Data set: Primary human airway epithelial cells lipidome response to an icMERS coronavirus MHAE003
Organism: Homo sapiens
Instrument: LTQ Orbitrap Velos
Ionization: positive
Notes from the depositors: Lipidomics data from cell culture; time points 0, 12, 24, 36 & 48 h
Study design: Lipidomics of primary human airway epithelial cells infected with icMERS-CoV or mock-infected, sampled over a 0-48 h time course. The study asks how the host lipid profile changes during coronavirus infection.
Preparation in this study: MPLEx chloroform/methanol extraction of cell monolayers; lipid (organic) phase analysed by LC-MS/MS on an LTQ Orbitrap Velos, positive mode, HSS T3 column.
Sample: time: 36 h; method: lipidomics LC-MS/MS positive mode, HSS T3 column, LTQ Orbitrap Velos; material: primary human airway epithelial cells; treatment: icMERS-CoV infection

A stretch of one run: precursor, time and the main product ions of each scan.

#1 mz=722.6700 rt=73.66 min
1. 106.0872 / 8%
2. 133.0861 / 14%
3. 139.1150 / 10%
4. 145.0447 / 9%
5. 184.0731 / 100%
6. 213.0378 / 9%
7. 285.9443 / 8%
8. 291.2328 / 15%
9. 320.9392 / 10%
10. 458.5028 / 8%
11. 531.4026 / 9%
12. 625.2333 / 8%
13. 714.0059 / 10%
14. 716.7938 / 9%

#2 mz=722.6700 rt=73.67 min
1. 184.1676 / 7%
2. 492.8972 / 6%
3. 535.0549 / 4%
4. 548.8447 / 5%
5. 592.1025 / 4%
6. 597.8972 / 4%
7. 663.0038 / 5%
8. 663.8372 / 10%
9. 665.8538 / 6%
10. 679.8132 / 4%
11. 704.0208 / 12%
12. 704.9093 / 50%
13. 705.8337 / 100%
14. 706.8049 / 7%

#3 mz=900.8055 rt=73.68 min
1. 601.7544 / 4%
2. 664.9823 / 100%
3. 842.2030 / 2%
4. 843.1743 / 3%
5. 864.2645 / 4%
6. 865.2249 / 4%
7. 882.2451 / 11%
8. 883.2368 / 16%
9. 884.1019 / 4%

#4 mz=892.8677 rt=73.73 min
1. 123.1172 / 6%
2. 132.1628 / 7%
3. 173.0967 / 9%
4. 179.8174 / 7%
5. 201.1273 / 100%
6. 202.1319 / 14%
7. 222.8009 / 6%
8. 306.0464 / 6%
9. 306.7829 / 6%
10. 570.8134 / 5%
11. 579.0851 / 5%
12. 680.9753 / 7%
13. 780.0515 / 7%
14. 855.0150 / 6%

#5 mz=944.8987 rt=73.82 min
1. 563.8703 / 10%
2. 589.8922 / 8%
3. 591.8146 / 8%
4. 645.8339 / 15%
5. 659.8964 / 12%
6. 671.8840 / 16%
7. 673.9146 / 16%
8. 687.9613 / 9%
9. 887.3187 / 7%
10. 909.3435 / 12%
11. 910.3453 / 15%
12. 926.2991 / 32%
13. 927.2800 / 64%
14. 928.1888 / 100%

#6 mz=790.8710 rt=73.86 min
1. 97.1011 / 2%
2. 121.0292 / 1%
3. 184.0732 / 51%
4. 185.0765 / 1%
5. 282.3141 / 2%
6. 286.3102 / 2%
7. 296.3311 / 1%
8. 300.3256 / 9%
9. 328.3530 / 2%
10. 356.3900 / 3%
11. 534.5966 / 5%
12. 592.6745 / 15%
13. 772.8604 / 4%
14. 790.8729 / 100%

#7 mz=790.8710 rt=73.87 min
1. 184.1201 / 11%
2. 534.8992 / 6%
3. 535.8008 / 2%
4. 592.8691 / 100%
5. 593.4930 / 5%
6. 605.7654 / 71%
7. 607.4695 / 3%
8. 731.1842 / 6%
9. 732.3796 / 3%
10. 748.9216 / 2%
11. 756.1251 / 4%
12. 772.5258 / 24%
13. 773.1560 / 48%
14. 774.0514 / 87%

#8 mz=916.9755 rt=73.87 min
1. 592.9058 / 2%
2. 594.8916 / 11%
3. 650.9344 / 7%
4. 843.2749 / 4%
5. 864.2294 / 10%
6. 881.3884 / 4%
7. 882.2350 / 100%
8. 898.2943 / 3%
9. 899.2820 / 17%
10. 900.2794 / 30%

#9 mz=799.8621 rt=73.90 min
1. 547.7312 / 14%
2. 561.7860 / 9%
3. 575.8688 / 9%
4. 589.7627 / 9%
5. 603.7776 / 12%
6. 617.8744 / 8%
7. 631.9915 / 11%
8. 646.0065 / 14%
9. 659.9016 / 11%
10. 668.0302 / 9%
11. 668.9623 / 10%
12. 730.0657 / 9%
13. 740.7244 / 11%
14. 782.0599 / 100%

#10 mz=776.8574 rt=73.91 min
1. 184.0732 / 100%
2. 272.2946 / 7%
3. 296.3311 / 3%
4. 300.3259 / 13%
5. 356.3879 / 2%
6. 776.8587 / 52%

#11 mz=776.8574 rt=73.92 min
1. 184.1138 / 48%
2. 184.9190 / 4%
3. 592.8130 / 3%
4. 594.9631 / 6%
5. 607.8042 / 3%
6. 635.7407 / 10%
7. 715.7552 / 5%
8. 716.9348 / 4%
9. 717.8727 / 5%
10. 731.0963 / 4%
11. 758.2166 / 11%
12. 758.9399 / 92%
13. 760.0498 / 100%
14. 760.8037 / 3%

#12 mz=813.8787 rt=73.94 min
1. 505.7742 / 12%
2. 561.7986 / 14%
3. 589.9449 / 14%
4. 603.8595 / 13%
5. 617.8835 / 12%
6. 631.9973 / 11%
7. 645.9335 / 11%
8. 673.9639 / 12%
9. 687.9955 / 12%
10. 702.0391 / 15%
11. 716.1129 / 14%
12. 730.0697 / 12%
13. 758.0901 / 16%
14. 796.1404 / 100%

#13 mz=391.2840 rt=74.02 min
1. 71.1033 / 8%
2. 113.1012 / 30%
3. 149.0124 / 71%
4. 149.8393 / 3%
5. 167.0616 / 20%
6. 251.2235 / 2%
7. 261.2836 / 17%
8. 279.1913 / 100%
9. 373.2918 / 8%

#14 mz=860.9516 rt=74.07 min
1. 356.4198 / 2%
2. 548.8408 / 6%
3. 549.8116 / 4%
4. 576.8910 / 5%
5. 577.8944 / 3%
6. 592.9219 / 3%
7. 608.7548 / 3%
8. 801.1478 / 3%
9. 802.0554 / 3%
10. 803.0229 / 4%
11. 825.4713 / 3%
12. 842.6292 / 15%
13. 843.3556 / 67%
14. 844.1805 / 100%

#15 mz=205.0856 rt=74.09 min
1. 90.9371 / 4%
2. 95.1184 / 2%
3. 98.0735 / 4%
4. 99.9752 / 3%
5. 104.1360 / 17%
6. 135.1450 / 19%
7. 147.0013 / 10%
8. 149.1376 / 100%
9. 163.1540 / 51%
10. 188.1866 / 20%
11. 188.8525 / 6%

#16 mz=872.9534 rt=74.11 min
1. 184.1285 / 5%
2. 636.9359 / 39%
3. 687.8672 / 24%
4. 775.1473 / 8%
5. 813.1322 / 8%
6. 815.1437 / 17%
7. 817.2512 / 8%
8. 831.1726 / 6%
9. 837.2247 / 12%
10. 838.2075 / 36%
11. 841.2581 / 5%
12. 854.2822 / 14%
13. 855.1819 / 100%
14. 856.1632 / 76%

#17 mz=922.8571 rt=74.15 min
1. 523.7845 / 13%
2. 537.6611 / 15%
3. 623.8846 / 39%
4. 625.7771 / 15%
5. 641.3069 / 12%
6. 649.9398 / 98%
7. 651.8932 / 31%
8. 663.9588 / 26%
9. 678.0244 / 29%
10. 806.2294 / 40%
11. 863.9785 / 20%
12. 904.5758 / 45%
13. 905.2621 / 100%
14. 906.0566 / 24%

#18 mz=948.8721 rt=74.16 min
1. 592.9766 / 8%
2. 623.7847 / 9%
3. 649.8112 / 100%
4. 651.1354 / 5%
5. 651.8822 / 41%
6. 675.9365 / 9%
7. 677.8950 / 32%
8. 896.1216 / 5%
9. 913.5343 / 6%
10. 914.3076 / 13%
11. 919.3086 / 4%
12. 930.2819 / 14%
13. 931.2603 / 43%
14. 932.1332 / 32%

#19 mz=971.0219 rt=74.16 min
1. 95.0857 / 83%
2. 96.0303 / 38%
3. 97.1013 / 83%
4. 109.1015 / 88%
5. 111.1172 / 72%
6. 123.1169 / 48%
7. 178.0944 / 38%
8. 184.0715 / 38%
9. 340.3608 / 48%
10. 693.5191 / 42%
11. 728.2268 / 38%
12. 732.5685 / 44%
13. 909.9896 / 39%
14. 954.0257 / 100%

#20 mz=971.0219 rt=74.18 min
1. 687.9703 / 7%
2. 688.8942 / 11%
3. 714.9657 / 9%
4. 912.2585 / 7%
5. 913.2379 / 4%
6. 914.3143 / 6%
7. 915.1967 / 8%
8. 916.1467 / 5%
9. 936.2704 / 15%
10. 937.2739 / 19%
11. 938.3778 / 4%
12. 953.2609 / 27%
13. 954.2883 / 76%
14. 955.2528 / 100%

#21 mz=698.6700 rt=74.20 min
1. 371.4457 / 35%
2. 414.3569 / 16%
3. 553.7849 / 16%
4. 567.9230 / 24%
5. 580.8512 / 26%
6. 581.8505 / 58%
7. 638.5212 / 11%
8. 639.4753 / 14%
9. 640.5997 / 26%
10. 662.8519 / 13%
11. 663.8411 / 12%
12. 680.0481 / 25%
13. 680.8362 / 100%
14. 681.7378 / 48%

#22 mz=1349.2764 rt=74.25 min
1. 605.7378 / 13%
2. 739.2393 / 26%
3. 766.0853 / 18%
4. 1120.5830 / 12%
5. 1126.7694 / 10%
6. 1151.7483 / 16%
7. 1289.4636 / 13%
8. 1290.4674 / 39%
9. 1294.8517 / 10%
10. 1308.2212 / 12%
11. 1314.5527 / 11%
12. 1331.9530 / 21%
13. 1332.7462 / 100%
14. 1334.5808 / 16%

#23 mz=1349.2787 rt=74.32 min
1. 694.8605 / 15%
2. 762.9697 / 18%
3. 764.9713 / 14%
4. 1037.3904 / 9%
5. 1119.5824 / 11%
6. 1135.1934 / 11%
7. 1173.8135 / 9%
8. 1289.9122 / 21%
9. 1290.9927 / 11%
10. 1292.7490 / 19%
11. 1302.9209 / 19%
12. 1330.8530 / 23%
13. 1331.7296 / 100%
14. 1332.7826 / 20%

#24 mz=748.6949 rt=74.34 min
1. 120.0600 / 5%
2. 140.9096 / 6%
3. 184.0731 / 100%
4. 271.3160 / 7%
5. 413.7588 / 6%
6. 462.6573 / 5%
7. 589.1943 / 6%
8. 630.9586 / 7%
9. 687.1921 / 5%
10. 732.2593 / 6%
11. 733.5130 / 6%

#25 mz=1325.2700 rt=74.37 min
1. 614.8451 / 22%
2. 669.6755 / 16%
3. 709.8616 / 24%
4. 722.8765 / 32%
5. 738.8865 / 39%
6. 764.9531 / 69%
7. 765.8928 / 29%
8. 1073.0007 / 31%
9. 1073.8832 / 26%
10. 1263.4916 / 17%
11. 1265.1593 / 19%
12. 1295.3102 / 37%
13. 1307.1836 / 100%
14. 1307.8773 / 83%

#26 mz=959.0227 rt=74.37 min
1. 95.0857 / 100%
2. 97.1012 / 51%
3. 109.1013 / 71%
4. 121.1009 / 48%
5. 123.1169 / 80%
6. 184.0716 / 43%
7. 354.2572 / 30%
8. 482.9130 / 33%
9. 538.5963 / 63%
10. 563.4213 / 39%
11. 628.4117 / 35%
12. 684.8297 / 30%
13. 779.9156 / 33%
14. 884.9744 / 67%

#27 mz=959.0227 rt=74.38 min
1. 538.8102 / 2%
2. 885.2196 / 3%
3. 906.2260 / 10%
4. 924.2024 / 100%
5. 925.1305 / 3%
6. 940.3217 / 4%
7. 941.3250 / 15%
8. 942.2523 / 28%

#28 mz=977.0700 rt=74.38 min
1. 95.0859 / 71%
2. 97.1015 / 99%
3. 109.1008 / 83%
4. 111.1169 / 81%
5. 123.1169 / 87%
6. 125.0966 / 86%
7. 143.1062 / 100%
8. 184.0731 / 88%
9. 213.0569 / 36%
10. 496.0609 / 36%
11. 526.7264 / 36%
12. 703.6530 / 42%
13. 749.9237 / 43%
14. 956.8031 / 44%

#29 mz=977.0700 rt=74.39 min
1. 677.9222 / 3%
2. 941.3763 / 11%
3. 942.3354 / 12%
4. 958.4602 / 7%
5. 959.3456 / 100%
6. 960.3007 / 8%

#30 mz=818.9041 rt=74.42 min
1. 156.1377 / 2%
2. 184.0732 / 20%
3. 185.0751 / 1%
4. 196.8181 / 1%
5. 245.3075 / 1%
6. 258.2783 / 1%
7. 300.3250 / 4%
8. 356.3880 / 4%
9. 526.3460 / 1%
10. 534.5942 / 1%
11. 562.6307 / 3%
12. 590.6700 / 1%
13. 800.8995 / 3%
14. 818.9053 / 100%

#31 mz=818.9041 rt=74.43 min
1. 562.9664 / 2%
2. 580.7975 / 3%
3. 633.8663 / 9%
4. 663.6727 / 4%
5. 759.1548 / 4%
6. 773.1735 / 6%
7. 783.9147 / 3%
8. 800.2684 / 2%
9. 801.0880 / 49%
10. 802.1201 / 100%

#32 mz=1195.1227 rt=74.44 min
1. 954.0671 / 6%
2. 1049.2303 / 11%
3. 1135.7112 / 20%
4. 1136.7081 / 7%
5. 1137.5823 / 16%
6. 1138.3813 / 7%
7. 1139.4365 / 10%
8. 1148.7002 / 7%
9. 1149.5811 / 6%
10. 1159.5131 / 9%
11. 1160.5338 / 11%
12. 1177.4421 / 100%
13. 1178.4510 / 41%
14. 1185.9172 / 7%

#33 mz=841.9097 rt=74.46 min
1. 477.6720 / 8%
2. 519.8425 / 8%
3. 589.8337 / 13%
4. 617.8207 / 10%
5. 631.9956 / 9%
6. 645.9265 / 8%
7. 659.9633 / 8%
8. 687.9620 / 13%
9. 715.9474 / 8%
10. 730.1100 / 9%
11. 744.1873 / 9%
12. 758.0997 / 10%
13. 772.0460 / 10%
14. 824.1697 / 100%

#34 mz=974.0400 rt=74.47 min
1. 521.6472 / 4%
2. 650.9429 / 9%
3. 703.0056 / 4%
4. 900.1185 / 7%
5. 914.2437 / 6%
6. 916.1160 / 5%
7. 918.2876 / 6%
8. 921.4169 / 6%
9. 929.4773 / 6%
10. 938.3793 / 8%
11. 939.2738 / 68%
12. 955.3273 / 23%
13. 956.3242 / 60%
14. 957.2743 / 100%

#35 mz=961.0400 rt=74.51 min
1. 539.8825 / 2%
2. 687.8453 / 2%
3. 908.3778 / 8%
4. 924.4963 / 2%
5. 926.2568 / 100%
6. 942.4624 / 6%
7. 943.4518 / 20%
8. 944.2418 / 73%

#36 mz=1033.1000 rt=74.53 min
1. 649.9832 / 15%
2. 731.9164 / 20%
3. 732.9137 / 16%
4. 746.0818 / 14%
5. 776.0729 / 13%
6. 948.4805 / 14%
7. 970.1199 / 14%
8. 972.9851 / 15%
9. 984.1176 / 33%
10. 998.4941 / 31%
11. 1000.1659 / 76%
12. 1014.4791 / 19%
13. 1015.2794 / 100%
14. 1016.2096 / 63%

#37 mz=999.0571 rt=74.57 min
1. 95.0845 / 48%
2. 97.1009 / 51%
3. 137.1322 / 52%
4. 138.1134 / 38%
5. 156.1119 / 40%
6. 169.1518 / 37%
7. 243.1782 / 45%
8. 344.6711 / 44%
9. 422.4075 / 38%
10. 704.0737 / 47%
11. 747.5165 / 58%
12. 940.0603 / 41%
13. 982.0663 / 100%

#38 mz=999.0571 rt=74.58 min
1. 747.9351 / 4%
2. 912.2887 / 3%
3. 922.4830 / 3%
4. 940.1760 / 11%
5. 941.0309 / 6%
6. 942.4614 / 5%
7. 944.3658 / 6%
8. 964.3223 / 13%
9. 965.3145 / 3%
10. 972.3582 / 4%
11. 981.7683 / 17%
12. 982.4595 / 100%
13. 983.3729 / 14%
14. 984.2335 / 3%

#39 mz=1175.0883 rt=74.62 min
1. 508.6666 / 16%
2. 670.7319 / 17%
3. 921.9631 / 58%
4. 922.9713 / 75%
5. 1009.2255 / 16%
6. 1027.4534 / 17%
7. 1034.3916 / 15%
8. 1038.4952 / 23%
9. 1115.5708 / 21%
10. 1119.4182 / 69%
11. 1139.5620 / 15%
12. 1156.8918 / 40%
13. 1157.5963 / 100%
14. 1158.4729 / 16%

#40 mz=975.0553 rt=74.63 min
1. 651.0398 / 4%
2. 652.0370 / 4%
3. 901.3424 / 4%
4. 916.2892 / 6%
5. 917.3810 / 5%
6. 919.3153 / 4%
7. 923.3477 / 18%
8. 934.2363 / 4%
9. 940.3770 / 7%
10. 941.3274 / 57%
11. 957.5507 / 17%
12. 958.5328 / 40%
13. 959.3348 / 100%
14. 960.1062 / 4%

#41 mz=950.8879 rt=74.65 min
1. 565.7557 / 7%
2. 625.8693 / 6%
3. 651.8842 / 100%
4. 663.8851 / 6%
5. 677.9031 / 37%
6. 691.9283 / 8%
7. 705.9966 / 5%
8. 820.3174 / 6%
9. 891.2983 / 9%
10. 905.2091 / 10%
11. 916.1945 / 6%
12. 932.4067 / 20%
13. 933.2161 / 39%
14. 934.0791 / 15%

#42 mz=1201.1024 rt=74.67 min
1. 612.7808 / 18%
2. 845.0361 / 11%
3. 902.0687 / 13%
4. 928.3832 / 16%
5. 1120.8517 / 11%
6. 1131.4849 / 12%
7. 1141.3713 / 14%
8. 1151.6073 / 13%
9. 1155.2054 / 21%
10. 1165.5713 / 11%
11. 1174.7542 / 14%
12. 1182.8081 / 25%
13. 1183.5338 / 100%
14. 1184.4001 / 23%

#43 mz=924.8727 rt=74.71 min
1. 603.2685 / 6%
2. 625.8795 / 24%
3. 651.8129 / 43%
4. 837.3341 / 6%
5. 839.9779 / 11%
6. 852.1841 / 10%
7. 864.7864 / 11%
8. 865.9456 / 9%
9. 867.2618 / 18%
10. 868.2994 / 6%
11. 893.1118 / 6%
12. 906.2429 / 66%
13. 907.2368 / 100%
14. 908.1366 / 21%

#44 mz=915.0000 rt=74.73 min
1. 593.0429 / 8%
2. 817.1625 / 14%
3. 831.2528 / 7%
4. 855.1782 / 8%
5. 856.2922 / 5%
6. 857.2341 / 13%
7. 859.3119 / 11%
8. 873.1212 / 11%
9. 879.3595 / 7%
10. 880.2767 / 48%
11. 883.5151 / 5%
12. 896.3855 / 16%
13. 897.2885 / 93%
14. 898.3307 / 100%

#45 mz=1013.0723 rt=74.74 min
1. 746.0925 / 4%
2. 758.8258 / 4%
3. 852.8253 / 5%
4. 940.1251 / 8%
5. 954.3260 / 10%
6. 956.2977 / 10%
7. 958.4072 / 6%
8. 968.3638 / 6%
9. 971.4841 / 6%
10. 978.3551 / 16%
11. 979.3722 / 15%
12. 996.2654 / 100%
13. 997.3585 / 19%
14. 1005.1158 / 11%

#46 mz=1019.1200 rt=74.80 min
1. 97.0986 / 85%
2. 106.9092 / 72%
3. 109.1014 / 82%
4. 177.2026 / 83%
5. 250.0915 / 76%
6. 297.8106 / 74%
7. 319.3616 / 80%
8. 500.8139 / 75%
9. 540.1993 / 90%
10. 564.2673 / 100%
11. 767.7751 / 89%
12. 774.0519 / 77%
13. 789.1818 / 72%
14. 982.1531 / 74%

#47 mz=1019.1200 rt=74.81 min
1. 579.7571 / 7%
2. 607.8350 / 11%
3. 633.8884 / 3%
4. 635.8113 / 7%
5. 661.9248 / 4%
6. 689.9822 / 4%
7. 717.9341 / 18%
8. 719.9683 / 3%
9. 745.9208 / 18%
10. 963.1978 / 5%
11. 983.4186 / 8%
12. 984.4084 / 5%
13. 1001.4244 / 100%
14. 1002.3872 / 9%

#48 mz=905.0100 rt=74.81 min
1. 95.0855 / 16%
2. 124.1115 / 16%
3. 171.1118 / 15%
4. 352.4031 / 14%
5. 577.6412 / 33%
6. 590.6604 / 47%
7. 591.6632 / 100%
8. 592.6663 / 20%
9. 594.6557 / 24%
10. 595.6566 / 45%
11. 647.7275 / 43%
12. 648.5739 / 16%
13. 651.7058 / 16%
14. 885.9872 / 73%

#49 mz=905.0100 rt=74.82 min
1. 356.6567 / 3%
2. 577.8587 / 4%
3. 603.8198 / 12%
4. 604.7864 / 9%
5. 605.8078 / 19%
6. 631.8889 / 5%
7. 647.8353 / 11%
8. 648.8276 / 21%
9. 842.2111 / 4%
10. 844.9664 / 5%
11. 870.1365 / 5%
12. 886.4509 / 13%
13. 887.4205 / 39%
14. 888.2258 / 100%

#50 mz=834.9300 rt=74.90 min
1. 268.2997 / 9%
2. 272.2949 / 34%
3. 273.2980 / 20%
4. 296.3312 / 24%
5. 297.3347 / 21%
6. 300.3261 / 86%
7. 301.3296 / 70%
8. 302.3329 / 13%
9. 328.3576 / 29%
10. 329.3610 / 27%
11. 356.3886 / 26%
12. 357.3918 / 27%
13. 816.9176 / 19%
14. 834.9304 / 100%

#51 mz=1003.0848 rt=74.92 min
1. 650.6568 / 7%
2. 891.2554 / 9%
3. 931.5232 / 7%
4. 943.2251 / 8%
5. 944.2421 / 13%
6. 947.2352 / 13%
7. 950.4296 / 11%
8. 959.0690 / 7%
9. 961.0803 / 6%
10. 967.4098 / 17%
11. 968.2969 / 100%
12. 985.2434 / 77%
13. 986.3597 / 77%
14. 987.4001 / 6%

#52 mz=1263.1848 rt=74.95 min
1. 449.5414 / 14%
2. 475.5059 / 12%
3. 597.7271 / 11%
4. 682.8788 / 8%
5. 770.1005 / 13%
6. 870.1311 / 8%
7. 890.4069 / 8%
8. 898.3014 / 8%
9. 1097.4773 / 9%
10. 1111.8801 / 11%
11. 1213.4554 / 17%
12. 1228.5842 / 9%
13. 1246.7092 / 15%
14. 1247.4547 / 100%

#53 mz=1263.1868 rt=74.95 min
1. 531.7623 / 7%
2. 613.8801 / 11%
3. 767.9844 / 8%
4. 802.3259 / 7%
5. 886.2246 / 12%
6. 1096.3452 / 9%
7. 1136.4568 / 10%
8. 1164.9851 / 9%
9. 1175.9734 / 8%
10. 1227.7849 / 13%
11. 1233.2161 / 10%
12. 1244.8003 / 10%
13. 1246.0260 / 31%
14. 1246.6383 / 100%

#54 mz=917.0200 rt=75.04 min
1. 605.0930 / 3%
2. 633.9904 / 2%
3. 648.8689 / 3%
4. 818.0594 / 3%
5. 819.1727 / 3%
6. 857.2173 / 7%
7. 858.1578 / 3%
8. 859.1182 / 3%
9. 871.1708 / 2%
10. 881.1729 / 3%
11. 882.1819 / 9%
12. 887.3236 / 3%
13. 899.0857 / 67%
14. 900.2434 / 100%

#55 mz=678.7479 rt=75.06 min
1. 352.6787 / 12%
2. 394.6699 / 10%
3. 422.7429 / 7%
4. 440.7446 / 7%
5. 464.7464 / 10%
6. 506.8528 / 12%
7. 508.7840 / 7%
8. 524.8669 / 9%
9. 548.8746 / 33%
10. 590.8865 / 21%
11. 622.8523 / 10%
12. 635.0109 / 13%
13. 660.9713 / 100%
14. 661.8109 / 95%

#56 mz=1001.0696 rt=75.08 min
1. 538.8350 / 4%
2. 928.3306 / 14%
3. 942.1130 / 9%
4. 943.3568 / 4%
5. 946.2848 / 4%
6. 949.4943 / 10%
7. 955.3074 / 5%
8. 960.3320 / 4%
9. 966.2411 / 7%
10. 967.4047 / 100%
11. 972.2970 / 4%
12. 984.2306 / 31%
13. 985.2515 / 42%
14. 993.2410 / 4%

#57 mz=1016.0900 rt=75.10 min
1. 510.4347 / 12%
2. 511.6722 / 9%
3. 661.1228 / 9%
4. 893.2413 / 8%
5. 928.3260 / 8%
6. 942.4030 / 14%
7. 953.1011 / 8%
8. 956.1068 / 14%
9. 958.2911 / 11%
10. 971.8909 / 14%
11. 980.2130 / 12%
12. 981.4385 / 50%
13. 998.2816 / 100%
14. 999.3492 / 46%

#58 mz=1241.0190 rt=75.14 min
1. 638.8444 / 8%
2. 680.8452 / 7%
3. 884.4840 / 5%
4. 941.0988 / 6%
5. 1020.3862 / 6%
6. 1035.4579 / 7%
7. 1115.1980 / 6%
8. 1149.9767 / 6%
9. 1191.4294 / 6%
10. 1205.6587 / 6%
11. 1209.3733 / 9%
12. 1222.5615 / 12%
13. 1223.5433 / 100%
14. 1224.4233 / 11%

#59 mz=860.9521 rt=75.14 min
1. 108.8571 / 2%
2. 160.8394 / 3%
3. 184.0730 / 12%
4. 196.1390 / 3%
5. 251.3111 / 3%
6. 282.3165 / 9%
7. 300.3260 / 51%
8. 328.3596 / 4%
9. 338.3801 / 6%
10. 356.3882 / 35%
11. 842.9399 / 3%
12. 860.9521 / 100%

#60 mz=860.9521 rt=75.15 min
1. 604.9277 / 2%
2. 800.9603 / 5%
3. 815.1742 / 3%
4. 825.1201 / 2%
5. 842.3931 / 6%
6. 843.2189 / 26%
7. 844.1656 / 100%
8. 844.9788 / 3%
